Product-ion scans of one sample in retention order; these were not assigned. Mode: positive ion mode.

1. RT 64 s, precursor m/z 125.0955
| m/z | rel. int. |
|---|---|
| 84.9552 | 50 |
| 97.0692 | 55 |
| 102.9715 | 33 |
| 107.0814 | 94 |
| 108.0413 | 33 |
| 122.0107 | 57 |
| 125.0952 | 100 |

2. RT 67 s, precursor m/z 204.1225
| m/z | rel. int. |
|---|---|
| 82.0703 | 66 |
| 125.0619 | 50 |
| 139.0810 | 97 |
| 141.0864 | 48 |
| 144.0848 | 50 |
| 146.0563 | 100 |
| 146.1250 | 57 |
| 165.1582 | 50 |
| 169.0848 | 69 |
| 184.1376 | 50 |
| 186.1162 | 52 |
| 187.0985 | 69 |
| 188.0735 | 100 |
| 188.0971 | 50 |

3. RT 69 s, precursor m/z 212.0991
| m/z | rel. int. |
|---|---|
| 80.9880 | 5 |
| 95.0884 | 6 |
| 105.0334 | 23 |
| 125.0574 | 8 |
| 125.9863 | 5 |
| 143.0369 | 6 |
| 147.0784 | 9 |
| 149.0595 | 100 |
| 150.0626 | 14 |
| 159.0813 | 5 |
| 163.0472 | 6 |
| 168.0682 | 5 |
| 195.0997 | 7 |
| 195.1240 | 9 |

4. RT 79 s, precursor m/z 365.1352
| m/z | rel. int. |
|---|---|
| 97.0692 | 10 |
| 105.0329 | 13 |
| 149.0619 | 12 |
| 151.1003 | 10 |
| 161.1893 | 11 |
| 167.0668 | 11 |
| 181.0442 | 17 |
| 183.0985 | 12 |
| 185.1236 | 11 |
| 205.0789 | 11 |
| 233.0742 | 10 |
| 251.0835 | 13 |
| 280.1171 | 13 |
| 365.1334 | 100 |

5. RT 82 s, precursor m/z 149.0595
| m/z | rel. int. |
|---|---|
| 97.9929 | 4 |
| 100.0175 | 3 |
| 105.0316 | 22 |
| 105.0618 | 3 |
| 106.0360 | 4 |
| 109.0645 | 3 |
| 121.0333 | 4 |
| 121.0683 | 3 |
| 123.8754 | 4 |
| 131.0659 | 2 |
| 133.0809 | 2 |
| 135.0513 | 4 |
| 149.0603 | 100 |

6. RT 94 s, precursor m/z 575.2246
| m/z | rel. int. |
|---|---|
| 137.0640 | 23 |
| 233.0750 | 29 |
| 236.1149 | 24 |
| 261.1052 | 38 |
| 261.1651 | 23 |
| 262.2392 | 21 |
| 273.0555 | 19 |
| 289.0812 | 22 |
| 336.2521 | 21 |
| 337.1069 | 62 |
| 338.1135 | 23 |
| 365.1349 | 100 |
| 369.1109 | 30 |
| 411.1683 | 21 |

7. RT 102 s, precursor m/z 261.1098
| m/z | rel. int. |
|---|---|
| 90.0557 | 63 |
| 95.0469 | 81 |
| 102.0858 | 64 |
| 111.0814 | 62 |
| 112.0872 | 64 |
| 113.0596 | 66 |
| 143.1083 | 85 |
| 143.9943 | 69 |
| 165.0869 | 66 |
| 185.0790 | 69 |
| 194.1377 | 67 |
| 200.1751 | 68 |
| 225.1097 | 66 |
| 243.1681 | 100 |

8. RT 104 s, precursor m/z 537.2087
| m/z | rel. int. |
|---|---|
| 104.1043 | 7 |
| 167.1084 | 8 |
| 171.1153 | 7 |
| 215.0503 | 7 |
| 221.1153 | 6 |
| 225.1077 | 14 |
| 227.1208 | 6 |
| 247.9467 | 7 |
| 265.0605 | 6 |
| 337.1047 | 100 |
| 338.1133 | 12 |
| 342.9599 | 7 |
| 353.0802 | 6 |
| 365.1369 | 17 |

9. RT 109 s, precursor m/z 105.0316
| m/z | rel. int. |
|---|---|
| 82.8158 | 18 |
| 83.6864 | 14 |
| 96.1976 | 18 |
| 105.0326 | 100 |

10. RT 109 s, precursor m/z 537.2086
| m/z | rel. int. |
|---|---|
| 151.0440 | 7 |
| 159.1012 | 7 |
| 199.0533 | 8 |
| 223.0895 | 8 |
| 225.0759 | 7 |
| 225.1083 | 22 |
| 227.0815 | 8 |
| 267.1301 | 7 |
| 273.0487 | 7 |
| 303.1116 | 9 |
| 337.1041 | 100 |
| 338.1081 | 38 |
| 365.1353 | 15 |
| 439.1393 | 7 |

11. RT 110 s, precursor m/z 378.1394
| m/z | rel. int. |
|---|---|
| 117.1027 | 25 |
| 140.0460 | 51 |
| 149.0608 | 41 |
| 155.0749 | 29 |
| 180.0854 | 54 |
| 183.0762 | 32 |
| 199.0593 | 100 |
| 200.1298 | 28 |
| 215.0120 | 25 |
| 233.0755 | 25 |
| 255.2394 | 25 |
| 265.1442 | 27 |
| 269.0950 | 29 |
| 335.1663 | 26 |

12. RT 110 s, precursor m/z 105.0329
| m/z | rel. int. |
|---|---|
| 105.0331 | 100 |
| 105.0672 | 41 |

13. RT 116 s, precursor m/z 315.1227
| m/z | rel. int. |
|---|---|
| 105.0326 | 11 |
| 149.0597 | 100 |
| 150.0627 | 11 |
| 209.0788 | 4 |
| 281.1020 | 5 |

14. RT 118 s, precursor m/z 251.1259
| m/z | rel. int. |
|---|---|
| 83.0802 | 26 |
| 101.0600 | 20 |
| 139.0096 | 21 |
| 150.0928 | 19 |
| 159.0813 | 25 |
| 161.0153 | 27 |
| 171.1022 | 21 |
| 179.1066 | 25 |
| 211.0547 | 19 |
| 221.0797 | 20 |
| 234.0970 | 27 |
| 236.2462 | 19 |
| 243.1060 | 23 |
| 251.1236 | 100 |

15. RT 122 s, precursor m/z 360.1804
| m/z | rel. int. |
|---|---|
| 105.0321 | 27 |
| 126.0532 | 7 |
| 133.0465 | 5 |
| 163.0754 | 100 |
| 164.0777 | 21 |
| 167.0717 | 6 |
| 181.0493 | 11 |
| 185.0837 | 9 |
| 189.1085 | 7 |
| 217.0692 | 6 |
| 243.0563 | 6 |
| 341.1359 | 6 |
| 343.1068 | 7 |
| 358.2352 | 6 |

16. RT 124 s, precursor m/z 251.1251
| m/z | rel. int. |
|---|---|
| 82.0253 | 27 |
| 110.9737 | 14 |
| 132.1012 | 15 |
| 143.0720 | 12 |
| 161.0985 | 13 |
| 170.1933 | 13 |
| 177.0902 | 13 |
| 192.0682 | 13 |
| 199.1020 | 14 |
| 216.1272 | 14 |
| 216.8935 | 13 |
| 217.1042 | 23 |
| 218.0574 | 15 |
| 251.1249 | 100 |

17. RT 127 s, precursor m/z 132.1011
| m/z | rel. int. |
|---|---|
| 86.0950 | 60 |
| 87.0476 | 13 |
| 107.9483 | 14 |
| 113.0278 | 13 |
| 132.1011 | 100 |

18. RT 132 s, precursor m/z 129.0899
| m/z | rel. int. |
|---|---|
| 83.0830 | 54 |
| 85.0249 | 35 |
| 110.0028 | 23 |
| 111.0785 | 33 |
| 111.0984 | 21 |
| 129.0887 | 100 |

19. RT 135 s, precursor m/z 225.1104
| m/z | rel. int. |
|---|---|
| 81.0668 | 38 |
| 85.0305 | 42 |
| 95.0831 | 51 |
| 123.1211 | 39 |
| 125.0947 | 41 |
| 137.0572 | 41 |
| 146.0701 | 39 |
| 147.0845 | 45 |
| 164.1178 | 39 |
| 181.0471 | 100 |
| 203.0799 | 40 |
| 207.1054 | 75 |
| 207.1385 | 77 |
| 225.1117 | 85 |

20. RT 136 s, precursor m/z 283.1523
| m/z | rel. int. |
|---|---|
| 113.0541 | 21 |
| 149.0960 | 19 |
| 153.0567 | 17 |
| 160.0758 | 17 |
| 219.0744 | 19 |
| 221.1537 | 29 |
| 223.0969 | 18 |
| 223.1359 | 23 |
| 249.1170 | 19 |
| 249.1478 | 21 |
| 265.1372 | 38 |
| 267.1229 | 19 |
| 267.1536 | 30 |
| 283.1515 | 100 |

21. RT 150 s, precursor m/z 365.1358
| m/z | rel. int. |
|---|---|
| 106.0708 | 15 |
| 193.1224 | 15 |
| 211.0796 | 16 |
| 215.1230 | 16 |
| 240.1426 | 15 |
| 253.0371 | 14 |
| 253.0814 | 14 |
| 264.0579 | 17 |
| 269.0300 | 14 |
| 305.1677 | 14 |
| 330.2858 | 13 |
| 334.0756 | 14 |
| 349.1686 | 16 |
| 365.1375 | 100 |

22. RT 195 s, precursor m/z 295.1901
| m/z | rel. int. |
|---|---|
| 99.0755 | 67 |
| 111.0875 | 48 |
| 119.0850 | 63 |
| 135.0789 | 66 |
| 139.0727 | 50 |
| 159.1178 | 47 |
| 193.1222 | 78 |
| 211.0775 | 90 |
| 217.1606 | 66 |
| 235.0914 | 49 |
| 261.1453 | 50 |
| 277.1735 | 57 |
| 279.1375 | 97 |
| 295.1901 | 100 |

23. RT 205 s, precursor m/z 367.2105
| m/z | rel. int. |
|---|---|
| 123.0773 | 4 |
| 155.1065 | 4 |
| 251.1249 | 23 |
| 252.1265 | 7 |
| 263.1253 | 4 |
| 289.1421 | 4 |
| 293.1363 | 8 |
| 309.1664 | 8 |
| 349.1983 | 9 |
| 350.2049 | 4 |
| 351.1884 | 4 |
| 365.1375 | 12 |
| 365.1937 | 22 |
| 367.2106 | 100 |

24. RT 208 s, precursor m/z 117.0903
| m/z | rel. int. |
|---|---|
| 74.9557 | 5 |
| 75.0416 | 7 |
| 89.0584 | 9 |
| 90.0622 | 5 |
| 97.0280 | 8 |
| 99.0218 | 6 |
| 100.0711 | 7 |
| 101.0559 | 5 |
| 111.9188 | 2 |
| 117.0902 | 100 |

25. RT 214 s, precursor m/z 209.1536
| m/z | rel. int. |
|---|---|
| 105.0322 | 24 |
| 109.0996 | 6 |
| 121.1011 | 4 |
| 149.0595 | 100 |
| 149.1307 | 5 |
| 153.0871 | 11 |
| 165.1285 | 9 |
| 209.1525 | 21 |

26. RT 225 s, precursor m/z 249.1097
| m/z | rel. int. |
|---|---|
| 81.0720 | 10 |
| 101.9472 | 9 |
| 107.0845 | 9 |
| 121.0616 | 12 |
| 125.0864 | 10 |
| 162.0055 | 9 |
| 167.1107 | 14 |
| 190.1283 | 10 |
| 191.1141 | 12 |
| 232.0815 | 9 |
| 236.1207 | 9 |
| 239.1208 | 11 |
| 241.1261 | 10 |
| 249.1111 | 100 |

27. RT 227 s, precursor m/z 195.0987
| m/z | rel. int. |
|---|---|
| 99.0910 | 9 |
| 101.0538 | 8 |
| 107.0865 | 8 |
| 117.0661 | 12 |
| 121.0637 | 11 |
| 124.0391 | 7 |
| 131.1045 | 7 |
| 137.0964 | 8 |
| 150.1510 | 11 |
| 163.0451 | 11 |
| 176.1073 | 7 |
| 177.0927 | 7 |
| 177.1244 | 10 |
| 195.0996 | 100 |

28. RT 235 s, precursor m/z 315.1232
| m/z | rel. int. |
|---|---|
| 105.0320 | 11 |
| 149.0592 | 100 |
| 150.0636 | 14 |
| 281.1772 | 6 |
| 295.1914 | 5 |

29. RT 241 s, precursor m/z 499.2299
| m/z | rel. int. |
|---|---|
| 111.0812 | 21 |
| 121.0979 | 15 |
| 151.0733 | 15 |
| 163.1156 | 14 |
| 209.1124 | 21 |
| 261.1082 | 100 |
| 262.1100 | 20 |
| 273.1473 | 14 |
| 321.1544 | 16 |
| 463.2140 | 12 |
| 467.2507 | 13 |
| 481.2052 | 12 |
| 497.2435 | 28 |
| 497.2687 | 13 |

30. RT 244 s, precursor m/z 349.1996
| m/z | rel. int. |
|---|---|
| 99.0329 | 30 |
| 125.0936 | 26 |
| 127.0752 | 30 |
| 149.0932 | 29 |
| 187.1103 | 27 |
| 230.1148 | 28 |
| 231.1799 | 29 |
| 263.1572 | 30 |
| 264.0771 | 28 |
| 291.1600 | 29 |
| 329.1991 | 44 |
| 333.1604 | 26 |
| 333.2162 | 36 |
| 349.2010 | 100 |

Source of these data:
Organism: Homo sapiens
Instrument: maXis
Study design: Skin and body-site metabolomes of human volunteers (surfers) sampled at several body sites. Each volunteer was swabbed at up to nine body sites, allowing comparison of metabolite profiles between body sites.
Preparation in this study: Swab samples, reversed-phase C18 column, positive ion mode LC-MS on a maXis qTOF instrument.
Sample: method: C18 column, positive mode, maXis; material: swab, nose
Dataset: Surferbiome Morocco
MassIVE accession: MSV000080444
